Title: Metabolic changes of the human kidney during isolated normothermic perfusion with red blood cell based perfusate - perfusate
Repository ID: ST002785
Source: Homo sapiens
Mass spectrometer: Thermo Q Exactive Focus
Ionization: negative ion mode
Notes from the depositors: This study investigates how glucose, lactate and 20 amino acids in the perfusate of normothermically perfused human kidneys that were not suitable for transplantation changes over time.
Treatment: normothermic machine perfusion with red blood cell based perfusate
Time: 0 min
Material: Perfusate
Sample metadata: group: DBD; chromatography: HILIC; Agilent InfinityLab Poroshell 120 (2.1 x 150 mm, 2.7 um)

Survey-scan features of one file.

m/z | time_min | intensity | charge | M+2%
181.009 | 1.66 | 7.1e4 | - | -
235.973 | 1.66 | 6.3e4 | - | -
164.056 | 1.66 | 6.1e4 | - | -
119.069 | 1.67 | 3.5e4 | - | -
123.012 | 1.67 | 3.6e4 | - | -
300.094 | 1.68 | 4.0e4 | - | -
254.961 | 1.68 | 3.3e4 | - | -
180.813 | 1.69 | 1.1e5 | - | -
163.076 | 1.69 | 3.8e4 | - | -
143.991 | 1.69 | 3.2e4 | - | -
259.028 | 1.69 | 1.8e5 | - | -
176.817 | 1.69 | 1.6e5 | - | -
446.188 | 1.69 | 1.3e5 | 1 | -
173.118 | 1.69 | 8.6e4 | - | -
416.156 | 1.69 | 5.6e4 | - | -
135.047 | 1.69 | 5.5e4 | - | -
204.132 | 1.69 | 4.0e4 | - | -
247.118 | 1.69 | 3.6e4 | - | -
153.055 | 1.69 | 3.6e4 | - | -
188.075 | 1.69 | 3.5e4 | - | -
347.244 | 1.69 | 3.4e4 | - | -
227.091 | 1.69 | 3.3e4 | - | -
201.113 | 1.70 | 1.1e5 | - | -
406.021 | 1.70 | 1.1e5 | - | -
92.034 | 1.70 | 7.8e4 | - | -
143.021 | 1.70 | 6.1e4 | - | -
139.113 | 1.70 | 5.8e4 | - | -
329.232 | 1.70 | 5.4e4 | - | -
244.080 | 1.70 | 5.4e4 | - | -
145.087 | 1.70 | 4.8e4 | - | -
311.222 | 1.70 | 4.6e4 | - | -
160.914 | 1.70 | 4.6e4 | - | -
243.085 | 1.70 | 4.4e4 | - | -
213.110 | 1.70 | 4.4e4 | - | -
244.119 | 1.70 | 4.3e4 | - | -
327.198 | 1.70 | 4.2e4 | - | -
231.160 | 1.70 | 3.7e4 | - | -
127.001 | 1.70 | 2.0e5 | - | -
369.155 | 1.70 | 1.6e5 | 1 | -
255.090 | 1.70 | 8.0e4 | - | -
174.059 | 1.70 | 7.4e4 | - | -
199.098 | 1.70 | 3.8e4 | - | -
203.109 | 1.70 | 3.6e4 | - | -
113.061 | 1.70 | 3.0e4 | - | -
360.115 | 1.71 | 9.4e4 | - | -
254.015 | 1.71 | 7.4e4 | - | -
187.051 | 1.71 | 3.7e4 | - | -
305.171 | 1.71 | 3.5e4 | - | -
189.113 | 1.71 | 3.3e4 | - | -
125.900 | 1.71 | 6.7e4 | - | -
192.856 | 1.71 | 6.4e4 | - | -
119.000 | 1.71 | 3.6e4 | - | -
105.019 | 1.73 | 7.0e4 | - | -
190.859 | 1.74 | 9.5e4 | - | -
292.115 | 1.74 | 3.3e4 | - | -
344.037 | 1.74 | 5.8e4 | - | -
247.892 | 1.75 | 5.2e4 | - | -
220.873 | 1.76 | 8.6e4 | - | -
115.004 | 1.76 | 2.1e5 | - | -
129.019 | 1.76 | 2.0e5 | - | -
125.900 | 1.76 | 6.4e4 | - | -
235.808 | 1.78 | 6.8e4 | - | -
237.804 | 1.78 | 3.3e4 | - | -
193.854 | 1.78 | 2.1e5 | - | -
169.834 | 1.78 | 1.8e5 | - | -
229.119 | 1.78 | 8.3e4 | - | -
143.153 | 1.78 | 6.0e4 | - | -
416.156 | 1.78 | 5.6e4 | - | -
213.784 | 1.78 | 4.3e4 | - | -
208.934 | 1.78 | 3.8e4 | - | -
233.811 | 1.79 | 5.6e4 | - | -
143.868 | 1.79 | 5.2e4 | - | -
209.949 | 1.79 | 4.1e4 | - | -
171.831 | 1.79 | 8.9e4 | - | -
159.049 | 1.79 | 7.0e4 | - | -
136.863 | 1.80 | 1.5e5 | - | -
167.837 | 1.80 | 1.5e5 | - | -
168.832 | 1.80 | 6.3e4 | - | -
379.002 | 1.80 | 5.9e4 | - | -
125.900 | 1.80 | 5.2e4 | - | -
195.851 | 1.80 | 4.7e4 | - | -
243.135 | 1.80 | 3.8e4 | - | -
206.792 | 1.80 | 3.6e4 | - | -
163.008 | 1.81 | 3.8e4 | - | -
210.786 | 1.82 | 4.0e4 | - | -
138.890 | 1.83 | 7.4e4 | - | -
161.071 | 1.83 | 3.6e4 | - | -
194.093 | 1.84 | 4.8e4 | - | -
208.921 | 1.84 | 5.8e4 | - | -
208.790 | 1.84 | 5.2e4 | - | -
125.900 | 1.84 | 4.5e4 | - | -
333.131 | 1.84 | 3.3e4 | - | -
155.866 | 1.85 | 5.8e4 | - | -
319.152 | 1.85 | 4.8e4 | - | -
192.078 | 1.85 | 4.3e4 | - | -
153.868 | 1.85 | 8.8e4 | - | -
134.080 | 1.86 | 3.1e4 | - | -
180.842 | 1.87 | 1.3e5 | - | -
178.844 | 1.87 | 1.3e5 | - | -
189.139 | 1.87 | 1.3e5 | - | -
164.091 | 1.87 | 5.4e4 | - | -
210.088 | 1.87 | 1.4e5 | - | -
235.120 | 1.87 | 5.6e4 | - | -
180.078 | 1.87 | 4.6e4 | - | -
131.061 | 1.87 | 3.8e4 | - | -
215.138 | 1.88 | 4.4e4 | - | -
162.913 | 1.88 | 3.5e4 | - | -
150.075 | 1.90 | 4.5e4 | - | -
350.076 | 1.90 | 3.1e4 | - | -
407.033 | 1.90 | 8.1e4 | - | -
177.905 | 1.90 | 6.7e4 | - | -
344.037 | 1.91 | 4.9e4 | - | -
179.902 | 1.91 | 4.6e4 | - | -
409.029 | 1.91 | 3.9e4 | - | -
366.004 | 1.91 | 3.6e4 | - | -
280.937 | 1.91 | 3.2e4 | - | -
217.854 | 1.92 | 7.3e4 | - | -
439.969 | 1.92 | 4.1e4 | - | -
338.067 | 1.92 | 3.7e4 | - | -
144.967 | 1.92 | 3.4e4 | - | -
154.936 | 1.92 | 3.2e4 | - | -
132.923 | 1.93 | 2.4e5 | - | -
152.939 | 1.93 | 6.6e4 | - | -
336.070 | 1.93 | 9.2e4 | - | -
186.973 | 1.93 | 5.4e4 | - | -
174.954 | 1.93 | 3.4e4 | - | -
131.944 | 1.94 | 1.3e5 | - | -
99.925 | 1.94 | 6.1e4 | - | -
201.017 | 1.94 | 3.5e4 | - | -
148.970 | 1.94 | 3.5e4 | - | -
156.001 | 1.94 | 2.6e5 | - | -
151.043 | 1.94 | 1.4e5 | - | -
201.906 | 1.94 | 1.2e5 | - | -
232.979 | 1.94 | 5.0e4 | - | -
223.020 | 1.94 | 4.6e4 | - | -
143.991 | 1.94 | 3.7e4 | - | -
173.990 | 1.94 | 3.5e4 | - | -
254.961 | 1.94 | 3.1e4 | - | -
118.969 | 1.95 | 7.5e4 | - | -
204.924 | 1.95 | 3.6e4 | - | -
243.085 | 1.95 | 3.1e4 | - | -
116.972 | 1.95 | 2.1e5 | - | -
168.999 | 1.95 | 1.1e5 | - | -
225.111 | 1.96 | 1.7e5 | - | -
217.034 | 1.96 | 1.1e5 | - | -
176.983 | 1.96 | 1.0e5 | - | -
117.919 | 1.96 | 4.9e4 | - | -
116.962 | 1.96 | 4.3e4 | - | -
205.125 | 1.96 | 4.0e4 | - | -
107.923 | 1.96 | 3.7e4 | - | -
368.081 | 1.96 | 3.4e4 | - | -
227.997 | 1.96 | 3.1e4 | - | -
209.933 | 1.97 | 4.4e4 | - | -
173.957 | 1.97 | 4.3e4 | - | -
229.020 | 1.97 | 4.2e4 | - | -
237.080 | 1.97 | 4.1e4 | - | -
430.193 | 1.97 | 4.0e4 | - | -
428.103 | 1.97 | 3.5e4 | - | -
239.095 | 1.97 | 2.7e5 | - | -
422.116 | 1.97 | 6.8e4 | - | -
128.950 | 1.97 | 5.3e4 | - | -
95.980 | 1.97 | 4.8e4 | - | -
231.019 | 1.97 | 4.1e4 | - | -
136.991 | 1.97 | 3.9e4 | - | -
221.067 | 1.97 | 3.9e4 | - | -
294.183 | 1.97 | 3.5e4 | - | -
253.111 | 1.97 | 3.1e4 | - | -
265.148 | 1.98 | 2.7e5 | - | -
249.099 | 1.98 | 1.0e5 | - | -
341.194 | 1.98 | 5.8e4 | - | -
207.012 | 1.98 | 5.7e4 | - | -
340.202 | 1.98 | 5.2e4 | - | -
353.199 | 1.98 | 5.1e4 | - | -
221.120 | 1.98 | 3.4e4 | - | -
205.159 | 1.98 | 1.6e5 | - | -
236.096 | 1.98 | 1.1e5 | - | -
185.049 | 1.98 | 4.5e4 | - | -
166.914 | 1.98 | 3.6e4 | - | -
151.061 | 1.98 | 3.6e4 | - | -
80.965 | 1.98 | 3.6e4 | - | -
122.976 | 1.98 | 3.2e4 | - | -
222.080 | 1.99 | 1.5e5 | - | -
339.326 | 1.99 | 8.1e4 | - | -
381.373 | 1.99 | 6.1e4 | - | -
136.034 | 1.99 | 2.7e5 | - | -
124.984 | 1.99 | 1.7e5 | - | -
297.152 | 1.99 | 1.7e5 | 1 | -
305.248 | 1.99 | 1.6e5 | - | -
339.208 | 1.99 | 1.4e5 | - | -
307.264 | 1.99 | 1.3e5 | - | -
88.012 | 1.99 | 1.2e5 | - | -
309.279 | 1.99 | 1.2e5 | - | -
140.986 | 1.99 | 1.1e5 | - | -
363.251 | 1.99 | 9.3e4 | - | -
180.033 | 1.99 | 6.2e4 | - | -
295.264 | 1.99 | 5.8e4 | - | -
131.957 | 1.99 | 5.4e4 | - | -
173.005 | 1.99 | 5.3e4 | - | -
399.220 | 1.99 | 5.2e4 | - | -
88.004 | 1.99 | 5.1e4 | - | -
143.023 | 1.99 | 5.0e4 | - | -
353.342 | 1.99 | 4.8e4 | - | -
329.248 | 1.99 | 4.6e4 | - | -
337.191 | 1.99 | 4.4e4 | - | -
158.992 | 1.99 | 3.2e4 | - | -
343.285 | 2.00 | 2.8e5 | 1 | -
339.199 | 2.00 | 2.6e5 | - | -
124.991 | 2.00 | 2.2e5 | - | -
343.265 | 2.00 | 1.8e5 | - | -
365.267 | 2.00 | 1.6e5 | - | -
341.222 | 2.00 | 1.6e5 | - | -
446.188 | 2.00 | 1.6e5 | 1 | -
367.358 | 2.00 | 1.5e5 | - | -
213.963 | 2.00 | 1.5e5 | - | -
301.217 | 2.00 | 1.4e5 | - | -
341.269 | 2.00 | 1.1e5 | - | -
171.012 | 2.00 | 9.0e4 | - | -
363.209 | 2.00 | 8.8e4 | - | -
565.520 | 2.00 | 8.3e4 | - | -
297.279 | 2.00 | 8.3e4 | - | -
309.174 | 2.00 | 7.7e4 | - | -
225.069 | 2.00 | 7.6e4 | - | -
92.025 | 2.00 | 7.3e4 | - | -
395.389 | 2.00 | 6.9e4 | - | -
357.937 | 2.00 | 6.2e4 | - | -
341.205 | 2.00 | 5.1e4 | - | -
278.073 | 2.00 | 4.6e4 | - | -
342.269 | 2.00 | 4.5e4 | - | -
76.970 | 2.00 | 4.4e4 | - | -
194.987 | 2.00 | 4.3e4 | - | -
194.049 | 2.00 | 4.0e4 | - | -
441.358 | 2.00 | 3.2e4 | - | -
115.040 | 2.01 | 2.3e5 | - | -
311.129 | 2.01 | 1.3e5 | - | -
170.997 | 2.01 | 1.3e5 | - | -
158.049 | 2.01 | 1.2e5 | - | -
537.488 | 2.01 | 1.0e5 | - | -
329.269 | 2.01 | 1.0e5 | - | -
329.922 | 2.01 | 9.2e4 | - | -
97.965 | 2.01 | 9.1e4 | - | -
365.237 | 2.01 | 8.5e4 | - | -
570.349 | 2.01 | 8.4e4 | - | -
137.024 | 2.01 | 8.1e4 | - | -
567.535 | 2.01 | 7.4e4 | - | -
197.060 | 2.01 | 7.1e4 | - | -
341.249 | 2.01 | 6.5e4 | - | -
361.235 | 2.01 | 5.5e4 | - | -
270.088 | 2.01 | 5.3e4 | - | -
563.503 | 2.01 | 5.2e4 | - | -
266.151 | 2.01 | 4.4e4 | - | -
226.007 | 2.01 | 3.9e4 | - | -
192.033 | 2.01 | 3.7e4 | - | -
133.992 | 2.01 | 3.2e4 | - | -
211.134 | 2.01 | 3.1e4 | - | -
313.191 | 2.01 | 2.4e5 | - | -
511.473 | 2.01 | 2.3e5 | 1 | -
539.504 | 2.01 | 2.2e5 | - | -
280.991 | 2.01 | 1.9e5 | - | -
301.238 | 2.01 | 1.8e5 | - | -
404.014 | 2.01 | 1.8e5 | 1 | -
315.041 | 2.01 | 1.4e5 | - | -
179.057 | 2.01 | 1.4e5 | - | -
349.205 | 2.01 | 1.2e5 | - | -
120.035 | 2.01 | 1.1e5 | - | -
293.179 | 2.01 | 1.1e5 | - | -
187.097 | 2.01 | 1.0e5 | - | -
214.047 | 2.01 | 9.2e4 | - | -
337.204 | 2.01 | 8.6e4 | - | -
289.193 | 2.01 | 8.3e4 | - | -
437.324 | 2.01 | 7.5e4 | - | -
309.112 | 2.01 | 7.3e4 | - | -
378.312 | 2.01 | 7.2e4 | - | -
306.013 | 2.01 | 6.5e4 | - | -
399.348 | 2.01 | 6.4e4 | - | -
443.373 | 2.01 | 5.7e4 | - | -
176.884 | 2.01 | 5.4e4 | - | -
280.070 | 2.01 | 5.3e4 | - | -
343.219 | 2.01 | 5.2e4 | - | -
258.921 | 2.01 | 4.7e4 | - | -
123.021 | 2.01 | 4.5e4 | - | -
244.961 | 2.01 | 3.5e4 | - | -
179.035 | 2.01 | 3.3e4 | - | -
225.186 | 2.02 | 2.4e5 | - | -
121.944 | 2.02 | 2.2e5 | - | -
510.611 | 2.02 | 1.9e5 | - | -
239.201 | 2.02 | 1.7e5 | - | -
349.352 | 2.02 | 1.6e5 | - | -
313.386 | 2.02 | 1.5e5 | - | -
327.253 | 2.02 | 1.5e5 | - | -
192.989 | 2.02 | 1.4e5 | - | -
323.189 | 2.02 | 1.1e5 | - | -
542.318 | 2.02 | 1.1e5 | - | -
336.374 | 2.02 | 1.0e5 | - | -
248.080 | 2.02 | 8.8e4 | - | -
152.002 | 2.02 | 8.3e4 | - | -
292.344 | 2.02 | 7.8e4 | - | -
302.984 | 2.02 | 7.4e4 | - | -
415.342 | 2.02 | 7.1e4 | - | -
336.205 | 2.02 | 6.0e4 | - | -
263.023 | 2.02 | 5.8e4 | - | -
397.331 | 2.02 | 5.7e4 | - | -
279.994 | 2.02 | 5.1e4 | - | -
251.201 | 2.02 | 4.7e4 | - | -
160.046 | 2.02 | 4.5e4 | - | -
289.341 | 2.02 | 4.4e4 | - | -
425.363 | 2.02 | 4.0e4 | - | -
285.134 | 2.02 | 3.5e4 | - | -
96.977 | 2.02 | 3.5e4 | - | -
325.107 | 2.02 | 2.3e5 | - | -
290.347 | 2.02 | 2.3e5 | - | -
213.186 | 2.02 | 2.0e5 | - | -
243.992 | 2.02 | 1.9e5 | - | -
338.960 | 2.02 | 1.0e5 | - | -
312.329 | 2.02 | 9.1e4 | - | -
326.048 | 2.02 | 8.2e4 | - | -
300.376 | 2.02 | 7.7e4 | - | -
251.352 | 2.02 | 7.7e4 | - | -
94.990 | 2.02 | 6.8e4 | - | -
238.343 | 2.02 | 6.6e4 | - | -
287.082 | 2.02 | 4.9e4 | - | -
205.035 | 2.02 | 4.8e4 | - | -
250.111 | 2.02 | 4.4e4 | - | -
229.058 | 2.02 | 4.1e4 | - | -
299.222 | 2.02 | 3.8e4 | - | -
272.062 | 2.03 | 1.3e5 | - | -
197.154 | 2.03 | 5.3e4 | - | -
172.106 | 2.03 | 3.2e4 | - | -
382.010 | 2.03 | 2.3e5 | - | -
297.243 | 2.03 | 1.9e5 | 1 | -
152.883 | 2.03 | 1.7e5 | - | -
150.886 | 2.03 | 1.7e5 | - | -
174.887 | 2.03 | 1.5e5 | - | -
185.154 | 2.03 | 1.5e5 | - | -
108.902 | 2.03 | 9.9e4 | - | -
145.050 | 2.03 | 8.8e4 | - | -
254.997 | 2.03 | 8.0e4 | - | -
197.038 | 2.03 | 7.2e4 | - | -
154.881 | 2.03 | 6.9e4 | - | -
439.969 | 2.03 | 6.1e4 | - | -
208.845 | 2.03 | 4.9e4 | - | -
249.149 | 2.03 | 3.6e4 | - | -
163.039 | 2.03 | 3.6e4 | - | -
258.991 | 2.03 | 3.5e4 | - | -
241.012 | 2.04 | 1.8e5 | - | -
376.140 | 2.04 | 1.0e5 | - | -
256.994 | 2.04 | 8.2e4 | - | -
243.009 | 2.04 | 7.7e4 | - | -
349.120 | 2.04 | 6.1e4 | - | -
437.972 | 2.04 | 5.9e4 | - | -
233.918 | 2.04 | 5.0e4 | - | -
228.033 | 2.04 | 4.9e4 | - | -
368.002 | 2.04 | 4.9e4 | - | -
384.007 | 2.04 | 4.8e4 | - | -
142.917 | 2.04 | 4.6e4 | - | -
222.314 | 2.04 | 3.8e4 | - | -
366.004 | 2.04 | 3.7e4 | - | -
235.915 | 2.04 | 3.3e4 | - | -
217.144 | 2.05 | 7.1e4 | - | -
99.962 | 2.05 | 3.7e4 | - | -
247.990 | 2.05 | 3.6e4 | - | -
206.792 | 2.05 | 3.5e4 | - | -
140.919 | 2.05 | 3.5e4 | - | -
115.003 | 2.05 | 3.2e4 | - | -
306.057 | 2.05 | 3.1e4 | - | -
165.894 | 2.05 | 1.5e5 | - | -
163.896 | 2.05 | 1.3e5 | - | -
180.842 | 2.05 | 1.2e5 | - | -
159.157 | 2.05 | 6.5e4 | - | -
214.021 | 2.05 | 5.6e4 | - | -
125.900 | 2.05 | 4.2e4 | - | -
149.108 | 2.06 | 2.6e5 | 1 | -
135.093 | 2.06 | 7.7e4 | - | -
269.212 | 2.06 | 7.0e4 | - | -
155.108 | 2.06 | 6.5e4 | - | -
137.072 | 2.06 | 4.8e4 | - | -
150.075 | 2.06 | 4.1e4 | - | -
134.936 | 2.06 | 4.1e4 | - | -
208.789 | 2.06 | 3.9e4 | - | -
201.149 | 2.06 | 3.2e4 | - | -
329.152 | 2.06 | 1.7e5 | 1 | 32
223.097 | 2.06 | 1.2e5 | - | -
153.868 | 2.06 | 1.2e5 | - | -
178.844 | 2.06 | 1.1e5 | - | -
299.259 | 2.06 | 8.7e4 | - | -
159.076 | 2.06 | 7.2e4 | - | -
356.171 | 2.06 | 6.5e4 | - | -
183.139 | 2.06 | 6.2e4 | - | -
295.227 | 2.06 | 4.0e4 | - | -
153.092 | 2.06 | 3.4e4 | - | -
210.786 | 2.06 | 3.1e4 | - | -
271.228 | 2.07 | 1.7e5 | 1 | -
201.066 | 2.07 | 8.6e4 | - | -
167.836 | 2.07 | 7.5e4 | - | -
151.061 | 2.07 | 3.4e4 | - | -
225.111 | 2.07 | 2.6e5 | - | -
193.108 | 2.07 | 1.7e5 | - | -
189.140 | 2.07 | 1.1e5 | - | -
194.093 | 2.07 | 4.9e4 | - | -
134.852 | 2.07 | 4.4e4 | - | -
180.078 | 2.07 | 4.3e4 | - | -
